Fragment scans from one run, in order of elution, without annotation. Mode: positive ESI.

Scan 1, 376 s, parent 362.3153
96.0438; 1 / 110.0523; 1 / 111.0762; 1 / 124.0504; 2 / 126.0670; 8 / 138.0691; 4
139.0759; 11 / 140.0826; 4 / 152.0804; 4 / 153.0755; 1 / 153.0949; 1 / 175.1466; 1
178.1031; 1 / 182.1269; 1 / 184.0774; 1 / 219.1144; 1 / 224.1745; 1 / 264.2089; 2
278.2160; 1 / 292.2497; 2 / 292.2815; 5 / 292.3061; 3 / 293.3076; 2 / 331.7563; 1
334.3166; 3 / 335.3260; 1 / 337.2088; 1 / 362.3139; 100

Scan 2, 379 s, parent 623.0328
184.0728; 9 / 204.9715; 4 / 287.9476; 5 / 289.9453; 10 / 290.9247; 8 / 291.9414; 5
311.9515; 6 / 329.9619; 4 / 331.9524; 17 / 349.9600; 5 / 351.9574; 9 / 352.9516; 5
353.9496; 7 / 393.9693; 29 / 411.9844; 6 / 413.9778; 13 / 415.9576; 12 / 455.9848; 22
457.9826; 11 / 475.9962; 22 / 477.9294; 9 / 477.9894; 41 / 478.9738; 5 / 540.0103; 93
541.0121; 14 / 558.0143; 39 / 559.0150; 5 / 623.0283; 100

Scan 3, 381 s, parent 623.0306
184.0735; 7 / 248.9830; 4 / 269.9382; 5 / 287.9465; 4 / 289.9470; 9 / 291.9386; 5
292.9219; 5 / 329.9473; 5 / 329.9641; 5 / 331.9524; 11 / 351.9607; 9 / 353.9546; 8
373.9652; 7 / 393.9740; 24 / 395.9656; 5 / 411.9883; 5 / 413.9710; 16 / 414.9652; 5
415.9674; 12 / 455.9835; 19 / 457.9895; 8 / 475.9941; 26 / 477.9896; 39 / 478.9610; 5
540.0040; 97 / 541.0082; 10 / 558.0173; 35 / 623.0310; 100

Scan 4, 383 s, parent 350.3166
112.0897; 3 / 126.0664; 11 / 134.0628; 4 / 139.0743; 11 / 140.0777; 8 / 184.0733; 10
195.9917; 3 / 198.0058; 3 / 223.1272; 3 / 278.2694; 4 / 280.3017; 9 / 323.3253; 3
350.3168; 100

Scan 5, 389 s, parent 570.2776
104.1079; 4 / 124.8891; 3 / 124.9367; 12 / 131.9950; 4 / 142.9465; 11 / 183.9724; 5
184.0716; 13 / 188.0093; 3 / 198.9728; 4 / 465.1067; 4 / 465.1483; 4 / 465.2326; 100
466.2357; 22 / 467.2422; 10 / 478.2494; 4 / 481.9680; 4 / 483.2433; 76 / 484.2457; 20
485.2518; 5 / 513.2693; 9 / 513.3069; 8 / 514.3002; 4 / 570.2840; 6

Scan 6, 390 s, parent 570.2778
104.1084; 20 / 105.1061; 5 / 107.0866; 5 / 124.9359; 17 / 135.0059; 8 / 142.9482; 10
146.9816; 17 / 149.1298; 4 / 181.1636; 4 / 184.0757; 16 / 188.8792; 4 / 198.9738; 8
367.3179; 11 / 465.1307; 4 / 465.2345; 100 / 466.1480; 6 / 466.2375; 28 / 467.1871; 8
467.2322; 7 / 483.2433; 64 / 484.2125; 14 / 484.2611; 18 / 485.2592; 7 / 513.3004; 30
514.2406; 6 / 514.2819; 6 / 514.3103; 6 / 555.1010; 5

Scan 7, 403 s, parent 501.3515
125.0097; 6 / 135.1202; 5 / 149.1361; 6 / 161.0006; 6 / 184.0725; 22 / 201.1665; 9
214.9204; 6 / 215.1828; 8 / 217.1577; 7 / 341.3270; 6 / 423.0042; 5 / 498.4483; 6
501.3551; 100

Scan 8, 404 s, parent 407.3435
182.0859; 5 / 184.0756; 31 / 221.1520; 4 / 264.2245; 10 / 264.2626; 5 / 271.9666; 4
293.2097; 4 / 343.1517; 4 / 407.3423; 100

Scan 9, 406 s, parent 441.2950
106.0770; 6 / 159.0134; 6 / 184.0774; 13 / 264.2535; 6 / 295.1037; 5 / 376.9784; 5
439.3130; 6 / 441.2980; 100

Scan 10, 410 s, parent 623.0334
165.0935; 7 / 184.0766; 5 / 247.9372; 7 / 248.9789; 4 / 274.9384; 5 / 287.9486; 6
289.9435; 11 / 290.9263; 7 / 291.9340; 5 / 331.9502; 13 / 333.9528; 5 / 349.9639; 4
351.9540; 7 / 353.9543; 8 / 373.9699; 4 / 393.9725; 22 / 395.9649; 5 / 413.9751; 15
415.9766; 17 / 455.9913; 21 / 457.9767; 5 / 475.9896; 18 / 477.9895; 30 / 540.0054; 100
541.0134; 12 / 558.0126; 30 / 559.0131; 5 / 623.0330; 98

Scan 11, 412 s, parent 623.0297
204.9715; 4 / 269.9389; 5 / 274.9243; 5 / 289.9481; 6 / 291.9250; 4 / 292.9268; 4
329.9609; 4 / 331.9500; 12 / 333.9519; 3 / 351.9692; 6 / 353.9552; 6 / 373.9743; 4
393.9687; 20 / 413.9748; 17 / 415.9648; 10 / 416.9586; 5 / 455.9168; 3 / 455.9856; 17
457.9836; 6 / 475.9889; 19 / 477.9909; 46 / 478.9857; 5 / 494.0058; 4 / 540.0052; 94
541.0104; 10 / 558.0227; 27 / 602.0280; 4 / 623.0358; 100

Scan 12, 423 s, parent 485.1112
140.0687; 8 / 149.1393; 3 / 175.1441; 6 / 184.0763; 9 / 219.1799; 5 / 223.0669; 5
225.0449; 9 / 227.0385; 8 / 236.9102; 3 / 283.0416; 5 / 288.0202; 4 / 299.0614; 8
301.0557; 14 / 302.0397; 5 / 302.0629; 5 / 341.3250; 3 / 350.3125; 3 / 375.1555; 4
485.1142; 100

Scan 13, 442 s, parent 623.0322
125.9884; 5 / 264.2662; 6 / 287.9541; 4 / 289.9390; 9 / 290.9238; 7 / 309.9550; 4
311.9475; 4 / 329.9584; 5 / 331.9575; 14 / 351.9617; 12 / 352.9444; 6 / 353.9589; 6
373.9290; 4 / 373.9697; 6 / 393.9666; 29 / 411.9808; 6 / 413.9689; 12 / 415.9690; 16
435.9797; 4 / 455.9865; 23 / 457.9794; 5 / 475.9947; 27 / 477.9854; 36 / 478.9850; 8
540.0070; 100 / 540.9998; 11 / 558.0209; 33 / 623.0339; 97

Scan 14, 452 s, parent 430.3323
103.0378; 6 / 103.0564; 5 / 107.0522; 4 / 109.1004; 3 / 120.0822; 100 / 121.0887; 9
149.0628; 10 / 166.0583; 10 / 166.0879; 59 / 167.0762; 3 / 184.0503; 8 / 184.0759; 13
184.1435; 3 / 185.0739; 4 / 256.0835; 4 / 265.2386; 5

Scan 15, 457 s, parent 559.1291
125.0957; 1 / 158.9652; 1 / 167.0442; 1 / 184.0353; 1 / 184.0589; 2 / 184.0766; 1
223.0662; 4 / 224.0608; 2 / 225.0379; 6 / 226.0557; 2 / 227.0375; 3 / 228.0413; 1
282.0399; 1 / 283.0340; 1 / 285.9968; 3 / 287.0010; 2 / 288.0181; 1 / 299.0691; 2
300.0568; 2 / 301.0567; 4 / 305.0134; 1 / 355.0676; 3 / 356.0782; 2 / 357.0692; 3
358.0593; 3 / 359.0474; 1 / 375.0836; 1 / 559.1289; 100

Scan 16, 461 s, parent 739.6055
98.9937; 7 / 104.0992; 7 / 184.0458; 15 / 184.0755; 62 / 185.0729; 7 / 218.9252; 6
314.1890; 5 / 327.2307; 7 / 381.2951; 100 / 382.2936; 25 / 383.2916; 7 / 384.9464; 6
402.9148; 6 / 406.3231; 5 / 536.5092; 6

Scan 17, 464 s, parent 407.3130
104.1065; 3 / 125.0012; 20 / 135.0029; 3 / 144.0916; 4 / 177.0648; 4 / 184.0744; 100
185.0741; 6 / 186.0872; 4 / 264.2711; 33 / 265.2708; 12

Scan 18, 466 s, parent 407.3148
125.0028; 12 / 135.0009; 5 / 173.1249; 4 / 184.0742; 100 / 185.0403; 7 / 185.0797; 12
186.0843; 5 / 264.2692; 49 / 265.2476; 5 / 265.2797; 7 / 361.3213; 4

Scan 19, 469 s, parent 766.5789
146.9640; 7 / 146.9860; 13 / 184.0724; 100 / 185.0776; 11 / 186.0647; 5 / 200.9588; 7
226.9557; 15 / 381.2902; 5 / 409.3311; 13 / 560.2483; 6 / 561.4956; 5 / 561.5310; 7
584.3306; 5 / 585.5265; 5 / 707.4944; 13 / 709.4755; 9

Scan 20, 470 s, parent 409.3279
121.1008; 5 / 124.9992; 7 / 135.0071; 7 / 184.0734; 100 / 185.0724; 15 / 264.2198; 5
264.2692; 44 / 265.2718; 8 / 389.1866; 4

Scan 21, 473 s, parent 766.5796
135.0023; 7 / 146.9834; 22 / 165.9265; 5 / 184.0751; 100 / 185.0789; 6 / 186.0763; 5
332.9489; 5 / 357.9067; 5 / 362.9200; 5 / 561.5192; 7 / 563.5425; 7 / 583.4751; 11
707.5045; 16 / 766.5803; 7

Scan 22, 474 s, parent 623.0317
125.9907; 7 / 245.9429; 7 / 248.9866; 6 / 274.9374; 8 / 287.9480; 7 / 289.9439; 9
331.9543; 16 / 333.9554; 6 / 351.9606; 14 / 352.9451; 6 / 353.9603; 6 / 373.9716; 6
393.9644; 32 / 395.9711; 6 / 413.9764; 20 / 415.9740; 18 / 416.9568; 10 / 455.9907; 22
457.9934; 5 / 475.9885; 37 / 477.9858; 43 / 478.9543; 6 / 478.9875; 9 / 540.0045; 100
540.9989; 12 / 558.0198; 37 / 559.0176; 7 / 623.0324; 98

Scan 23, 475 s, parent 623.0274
125.9916; 6 / 247.9311; 6 / 267.9526; 7 / 269.9218; 7 / 287.9499; 10 / 289.9440; 13
290.9252; 8 / 331.9567; 16 / 333.9518; 7 / 351.9552; 10 / 373.9585; 6 / 391.9842; 7
393.9699; 31 / 413.9796; 26 / 415.9739; 17 / 455.9478; 10 / 455.9866; 25 / 456.9860; 7
457.9886; 6 / 475.9941; 24 / 476.9950; 7 / 477.9100; 7 / 477.9902; 49 / 539.9243; 10
540.0037; 90 / 541.0062; 6 / 558.0256; 27 / 623.0311; 100

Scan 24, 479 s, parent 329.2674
97.0705; 7 / 107.0854; 5 / 124.9983; 18 / 131.1087; 5 / 149.0226; 5 / 153.0700; 7
159.1512; 5 / 162.0581; 5 / 184.0729; 100 / 213.1386; 5 / 223.2298; 5 / 233.0302; 7
246.2358; 5 / 252.0424; 6 / 264.2707; 42 / 265.2745; 13 / 266.2791; 13 / 280.2722; 5
304.2858; 8 / 327.0801; 17 / 327.2804; 11

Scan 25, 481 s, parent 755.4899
95.0892; 4 / 128.1502; 4 / 146.9789; 18 / 164.9866; 3 / 184.0741; 100 / 185.0526; 5
185.0788; 4 / 514.3776; 5 / 514.4591; 17 / 515.4661; 13 / 516.4540; 4 / 551.4934; 3
569.3782; 4 / 570.5282; 7 / 571.3859; 3 / 571.5161; 6 / 638.3641; 5 / 638.4360; 19
639.4466; 8 / 640.4467; 5 / 694.5089; 8 / 695.5248; 5 / 696.4761; 4 / 697.4400; 5
697.5202; 31 / 698.4813; 6 / 737.5216; 4 / 753.5780; 4

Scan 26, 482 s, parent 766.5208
146.9820; 22 / 184.0250; 4 / 184.0734; 100 / 185.0791; 4 / 186.0792; 4 / 220.1891; 5
260.9471; 4 / 263.2383; 4 / 514.4554; 23 / 515.4643; 17 / 516.4479; 5 / 561.5130; 7
562.5462; 4 / 583.4989; 4 / 638.4509; 29 / 639.4146; 7 / 639.4584; 15 / 640.4167; 4
653.6255; 5 / 697.5245; 16 / 698.5242; 7 / 699.5087; 4 / 707.4686; 11 / 707.5053; 17
708.4341; 5 / 708.5013; 9 / 709.4931; 5 / 766.5311; 5

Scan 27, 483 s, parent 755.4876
146.8782; 4 / 146.9822; 23 / 184.0735; 100 / 185.0706; 8 / 203.0156; 4 / 226.9517; 7
264.2597; 5 / 355.2504; 5 / 474.4806; 4 / 514.4590; 24 / 515.4290; 8 / 515.4720; 8
526.4084; 4 / 571.5420; 6 / 573.4842; 6 / 580.4542; 5 / 638.3859; 16 / 638.4661; 21
639.3958; 4 / 639.4581; 15 / 640.4613; 7 / 694.5156; 6 / 695.5087; 5 / 697.5135; 11
698.4677; 5 / 698.5178; 15 / 753.5914; 5

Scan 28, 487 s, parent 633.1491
135.0061; 1 / 167.0573; 1 / 181.0123; 1 / 223.0734; 1 / 224.0649; 1 / 225.0364; 1
225.0655; 1 / 226.0354; 1 / 226.9538; 1 / 285.0115; 1 / 286.0114; 1 / 287.0017; 1
299.0579; 2 / 299.0879; 1 / 300.0666; 2 / 301.0542; 2 / 303.0494; 1 / 305.0218; 1
355.0740; 2 / 356.0658; 1 / 356.9703; 1 / 357.0673; 2 / 358.0609; 1 / 359.0195; 1
361.0329; 1 / 375.0755; 1 / 431.0526; 1 / 633.1499; 100

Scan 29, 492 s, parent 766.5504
125.0033; 5 / 135.0031; 9 / 146.9819; 20 / 160.1274; 5 / 184.0735; 100 / 185.0740; 18
186.0815; 7 / 200.9433; 11 / 225.2523; 9 / 226.9468; 10 / 242.9270; 6 / 254.2392; 7
300.8951; 5 / 493.2351; 9 / 514.4638; 17 / 515.4354; 6 / 515.4736; 5 / 516.3126; 5
638.3839; 9 / 638.4512; 23 / 697.5132; 11 / 698.5117; 6 / 707.4484; 6 / 707.5055; 23
708.4713; 6 / 709.3884; 7 / 709.5063; 7

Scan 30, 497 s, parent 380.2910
130.0587; 7 / 155.0771; 6 / 156.0793; 12 / 168.0809; 10 / 170.0888; 7 / 183.0674; 13
184.0716; 22 / 184.8858; 17 / 185.0811; 9 / 194.0930; 6 / 197.0894; 9 / 198.0968; 7
264.2780; 8 / 352.2952; 16 / 380.2889; 100

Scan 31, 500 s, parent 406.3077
124.9987; 2 / 130.0645; 8 / 135.0033; 4 / 157.0797; 3 / 167.0717; 4 / 168.0820; 7
180.0865; 3 / 182.0973; 2 / 183.0473; 3 / 183.0670; 4 / 184.0074; 3 / 184.0406; 4
184.0754; 43 / 184.8948; 3 / 196.0743; 11 / 198.0901; 6 / 224.1450; 4 / 264.2218; 3
264.2488; 8 / 264.2707; 19 / 378.3041; 10 / 379.3045; 3 / 389.2832; 2 / 406.3094; 100

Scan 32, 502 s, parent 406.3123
125.0012; 26 / 131.0683; 6 / 135.0111; 9 / 157.0786; 7 / 168.0863; 7 / 184.0753; 100
185.0797; 12 / 264.2732; 36 / 265.2710; 13 / 347.2918; 6 / 378.3175; 15 / 406.3106; 64

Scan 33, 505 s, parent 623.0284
184.8912; 5 / 245.9347; 8 / 250.9213; 6 / 268.9200; 5 / 269.9376; 8 / 274.9267; 6
287.9522; 13 / 289.9412; 12 / 291.9421; 10 / 331.9593; 12 / 332.9469; 5 / 351.9630; 9
354.9559; 5 / 373.9672; 8 / 393.9672; 26 / 413.9723; 21 / 415.9354; 5 / 415.9744; 20
455.9875; 19 / 457.9695; 6 / 475.9933; 17 / 477.9798; 35 / 494.0026; 7 / 540.0042; 100
541.0035; 15 / 558.0162; 38 / 602.0136; 7 / 623.0323; 78

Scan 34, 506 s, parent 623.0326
125.9916; 8 / 226.9675; 6 / 267.9352; 8 / 269.9314; 7 / 287.9501; 11 / 289.9417; 10
290.9290; 9 / 291.9295; 7 / 329.9527; 9 / 331.9544; 21 / 351.9608; 15 / 353.9590; 7
373.9557; 8 / 393.9651; 29 / 395.9714; 9 / 413.9802; 20 / 415.9615; 15 / 455.9865; 30
457.9721; 9 / 475.9943; 30 / 477.9866; 39 / 478.9699; 8 / 540.0096; 100 / 541.0045; 20
542.0053; 8 / 558.0234; 41 / 559.0146; 6 / 623.0314; 98

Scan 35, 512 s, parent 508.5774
135.0100; 2 / 169.0743; 2 / 184.0753; 2 / 184.8861; 5 / 256.2980; 4 / 346.7889; 2
508.5802; 100

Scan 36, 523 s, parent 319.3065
108.0409; 2 / 109.0771; 11 / 121.0765; 2 / 122.0832; 3 / 135.0934; 3 / 137.1125; 5
184.8900; 7 / 263.2518; 2 / 291.2835; 3 / 304.2825; 4 / 319.3101; 100

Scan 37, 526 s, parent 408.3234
130.0621; 3 / 135.0066; 4 / 143.0779; 3 / 143.8664; 1 / 154.0553; 1 / 155.0729; 2
156.0824; 3 / 158.0666; 2 / 162.0515; 1 / 168.0801; 5 / 169.0897; 2 / 170.0970; 2
170.1086; 2 / 182.0931; 2 / 183.0644; 4 / 184.0755; 10 / 184.8965; 2 / 185.0857; 2
186.0858; 2 / 196.0767; 4 / 197.0773; 2 / 198.0939; 8 / 206.1001; 1 / 264.2673; 3
380.3330; 9 / 381.3449; 2 / 406.1736; 1 / 408.3243; 100

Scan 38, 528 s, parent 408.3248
130.0666; 7 / 135.0048; 9 / 143.0868; 2 / 159.9680; 3 / 167.0293; 2 / 168.0862; 6
182.0992; 2 / 183.0630; 9 / 184.0749; 19 / 184.8741; 3 / 194.1009; 3 / 197.0869; 3
198.0902; 3 / 218.0809; 2 / 264.2526; 3 / 265.2696; 2 / 380.3325; 15 / 408.3274; 100

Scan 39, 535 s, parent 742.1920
149.0467; 8 / 167.0563; 72 / 168.0590; 14 / 184.0434; 7 / 184.0747; 59 / 200.9495; 26
225.0452; 14 / 226.0474; 11 / 226.9500; 7 / 239.0923; 51 / 240.0952; 15 / 281.0407; 9
285.0027; 10 / 299.0588; 100 / 300.0555; 20 / 301.0616; 13 / 341.0178; 8 / 344.9640; 10
355.0425; 11 / 355.0709; 11 / 358.9767; 9 / 359.0299; 44 / 360.0277; 21 / 361.0194; 8
373.0835; 8 / 415.0394; 17 / 417.0395; 12 / 429.0872; 10

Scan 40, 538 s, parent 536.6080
123.0480; 5 / 139.0832; 6 / 158.9594; 5 / 176.0639; 6 / 184.8907; 8 / 200.9513; 10
226.9519; 5 / 242.8513; 6 / 256.2604; 5 / 284.3321; 9 / 284.7897; 7 / 284.8189; 5
318.8028; 5 / 360.2336; 5 / 413.2763; 5 / 424.8072; 5 / 484.2563; 5 / 502.2610; 6
536.6109; 100

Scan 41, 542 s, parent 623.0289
204.9693; 10 / 216.9203; 22 / 218.9154; 8 / 226.9513; 16 / 247.9329; 12 / 284.8121; 7
287.9417; 9 / 290.9246; 8 / 291.9428; 8 / 311.9472; 10 / 331.9572; 21 / 340.3656; 10
351.9603; 20 / 373.9706; 8 / 393.9706; 29 / 413.9864; 14 / 415.9709; 13 / 416.9604; 8
455.9933; 26 / 457.9857; 8 / 475.9933; 31 / 477.0020; 7 / 477.9818; 29 / 540.0052; 100
541.0020; 14 / 558.0049; 37 / 558.9802; 7 / 623.0347; 62

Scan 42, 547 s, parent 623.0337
125.9990; 10 / 135.0030; 11 / 158.9639; 9 / 200.9553; 9 / 216.9213; 21 / 226.9432; 25
270.9737; 8 / 284.8159; 10 / 291.9449; 10 / 311.9470; 9 / 331.9546; 12 / 351.9538; 15
353.9672; 11 / 393.9718; 31 / 411.9713; 7 / 413.9800; 17 / 415.9766; 14 / 455.9865; 9
456.9862; 8 / 457.9869; 11 / 475.9832; 26 / 477.9925; 46 / 537.9985; 8 / 540.0031; 100
541.0045; 21 / 558.0103; 37 / 621.4261; 8 / 623.0371; 69

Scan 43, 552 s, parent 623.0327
125.9953; 9 / 226.9531; 7 / 265.9393; 7 / 270.9903; 6 / 274.9374; 8 / 329.9562; 9
331.9478; 8 / 333.9535; 12 / 351.9350; 8 / 351.9651; 13 / 373.9537; 11 / 391.9680; 9
393.9367; 8 / 393.9728; 14 / 413.9564; 7 / 415.9748; 14 / 416.9677; 7 / 455.9947; 20
457.9822; 9 / 475.9853; 13 / 477.9053; 9 / 477.9948; 26 / 539.9083; 7 / 540.0069; 65
541.0062; 13 / 558.0049; 28 / 559.0228; 7 / 623.0351; 100

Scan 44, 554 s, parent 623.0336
135.0018; 11 / 158.9616; 9 / 204.9783; 12 / 216.9251; 26 / 226.9479; 30 / 267.9500; 8
269.9360; 9 / 270.9165; 7 / 287.9279; 10 / 331.9508; 25 / 332.9384; 9 / 351.9607; 21
393.9680; 34 / 395.9728; 10 / 413.9729; 31 / 415.9704; 13 / 416.9450; 8 / 455.9770; 25
457.9788; 7 / 475.9974; 38 / 477.9393; 8 / 477.9873; 41 / 494.0052; 11 / 519.9984; 8
540.0025; 85 / 541.0060; 17 / 558.0195; 19 / 623.0363; 100

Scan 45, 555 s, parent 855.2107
167.0597; 1 / 184.0722; 3 / 200.9588; 2 / 218.9190; 2 / 223.0612; 2 / 226.9503; 5
270.9781; 2 / 285.0006; 2 / 294.9441; 1 / 299.0603; 4 / 300.0564; 2 / 355.0721; 5
356.0401; 2 / 356.0615; 3 / 357.0664; 4 / 358.0641; 2 / 359.0279; 3 / 359.0619; 2
360.0437; 2 / 360.9969; 1 / 371.1013; 3 / 372.0808; 1 / 374.0782; 1 / 375.0900; 1
380.9309; 1 / 429.0936; 1 / 431.0916; 1 / 855.2106; 100

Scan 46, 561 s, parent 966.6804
135.0055; 12 / 216.9245; 21 / 218.9212; 6 / 226.9524; 44 / 227.9556; 8 / 244.9718; 6
294.9245; 6 / 352.9026; 15 / 353.8958; 9 / 354.9012; 8 / 362.9301; 9 / 377.2046; 6
390.8789; 6 / 420.2726; 6 / 420.8815; 17 / 422.8855; 11 / 462.7837; 6 / 488.8783; 6
569.3823; 8 / 835.6404; 7 / 966.6899; 100

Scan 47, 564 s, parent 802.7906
135.0068; 8 / 142.9595; 7 / 158.9653; 15 / 184.0781; 6 / 200.9464; 8 / 216.9290; 10
217.9201; 5 / 226.9498; 100 / 227.9493; 5 / 237.2379; 5 / 270.9536; 5 / 270.9828; 13
294.9342; 12 / 328.8484; 5 / 362.9309; 11 / 365.0049; 6 / 430.9166; 6 / 460.8924; 6
741.4470; 5

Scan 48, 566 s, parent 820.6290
117.0357; 6 / 158.9654; 12 / 175.0275; 8 / 184.0757; 6 / 200.9536; 12 / 216.8693; 6
216.9207; 12 / 218.9100; 13 / 226.9510; 31 / 227.9541; 6 / 244.9862; 7 / 337.2096; 6
352.8894; 9 / 366.9563; 6 / 573.4787; 5 / 641.6603; 5 / 820.6338; 100

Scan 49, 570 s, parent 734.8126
135.0049; 8 / 156.9842; 5 / 158.9666; 43 / 162.0584; 5 / 190.9115; 5 / 200.9479; 12
216.9218; 5 / 226.9502; 100 / 227.9528; 5 / 256.9707; 5 / 260.9296; 4 / 270.9729; 5
294.9387; 6 / 324.8772; 6 / 326.8910; 6 / 362.8116; 5 / 362.9303; 11 / 392.8831; 5
396.8852; 5 / 482.9284; 5 / 528.8391; 5 / 532.2966; 5

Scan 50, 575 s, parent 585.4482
107.9509; 7 / 135.0018; 9 / 156.9917; 5 / 158.9469; 5 / 158.9694; 16 / 176.0667; 16
184.8925; 8 / 200.9474; 7 / 216.9248; 16 / 226.9563; 20 / 244.9737; 4 / 248.0674; 5
332.9012; 5 / 375.7920; 5 / 529.3926; 11 / 557.4371; 4 / 585.4497; 100

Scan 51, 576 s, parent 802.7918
135.0051; 10 / 158.9727; 11 / 176.9802; 8 / 184.0727; 16 / 185.0670; 7 / 190.9266; 5
200.9540; 13 / 216.9273; 10 / 226.9095; 14 / 226.9514; 100 / 227.9586; 5 / 256.9026; 6
270.9806; 12 / 286.9961; 6 / 294.9508; 6 / 324.9099; 6 / 326.8824; 7 / 327.8333; 6
328.8806; 5 / 362.9298; 25 / 383.0009; 5 / 392.8817; 5 / 396.8407; 6 / 430.9256; 9
602.5646; 5

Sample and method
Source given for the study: animalia
Acquired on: maXis
Preparation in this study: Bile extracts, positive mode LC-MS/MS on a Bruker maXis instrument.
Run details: material: bile; method: positive mode LC-MS/MS, maXis
Data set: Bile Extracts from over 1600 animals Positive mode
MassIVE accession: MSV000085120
